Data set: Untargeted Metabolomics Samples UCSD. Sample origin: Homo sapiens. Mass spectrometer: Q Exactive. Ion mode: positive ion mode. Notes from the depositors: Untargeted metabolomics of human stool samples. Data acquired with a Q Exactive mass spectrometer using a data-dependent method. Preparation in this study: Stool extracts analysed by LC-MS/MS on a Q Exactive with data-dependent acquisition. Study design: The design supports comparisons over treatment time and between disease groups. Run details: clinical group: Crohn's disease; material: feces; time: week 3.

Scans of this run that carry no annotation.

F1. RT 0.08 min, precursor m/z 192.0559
87.0441/6
87.0919/4
107.9599/7
123.9648/5
128.0194/7
149.0136/11
151.0292/100
152.0327/5
153.0274/14
167.0240/11
169.0398/56
171.0378/10
179.0355/10
192.0560/4

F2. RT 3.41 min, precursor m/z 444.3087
79.0207/7
81.0700/8
93.0699/7
121.1012/12
129.1166/7
136.0621/11
137.0601/10
147.0800/8
150.0583/13
180.1012/7
193.9111/8
202.0840/14
428.3160/20
444.3105/100

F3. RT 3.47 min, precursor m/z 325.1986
81.0700/9
91.8901/9
107.0855/7
119.0855/8
123.0805/10
149.0962/8
180.1022/12
215.1064/9
230.8678/8
279.1226/20
280.1266/8
289.1798/10
291.1949/12
325.1988/100

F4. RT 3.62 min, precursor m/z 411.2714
72.0809/10
81.0699/16
86.0965/14
107.0489/12
123.0807/14
147.0811/10
161.1321/15
237.1594/16
255.2110/12
273.2210/24
288.1229/22
351.0859/12
395.2950/21
411.2710/100

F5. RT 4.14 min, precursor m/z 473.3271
81.0700/17
91.8918/14
93.0699/10
95.0855/16
107.0855/18
109.1014/9
121.1014/14
133.1013/12
145.1012/10
159.1166/9
161.1323/10
165.0909/17
171.1166/14
473.3232/100

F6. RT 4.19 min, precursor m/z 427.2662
69.0701/3
81.0699/4
91.8901/8
91.8928/3
95.0856/5
107.0855/3
120.9673/3
121.1014/4
135.1170/4
145.1015/4
173.0958/3
249.8537/3
365.7532/3
427.2666/100

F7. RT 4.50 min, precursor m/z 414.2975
80.9482/8
81.0699/12
85.0647/9
90.9767/14
91.8911/9
95.0855/17
107.0854/16
119.0857/19
123.1171/8
131.0858/7
133.1012/12
229.0701/8
365.1222/8
414.2975/100

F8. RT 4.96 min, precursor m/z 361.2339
79.0543/8
81.0701/14
93.0700/11
95.0856/11
97.0648/7
109.1013/7
109.9964/7
121.1011/12
193.1693/7
208.9471/7
229.1241/8
300.7059/7
301.1786/7
361.2349/100

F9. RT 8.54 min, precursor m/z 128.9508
77.0012/2
77.9989/35
86.0064/7
87.0040/100
96.0093/4
111.9684/4
113.9637/60
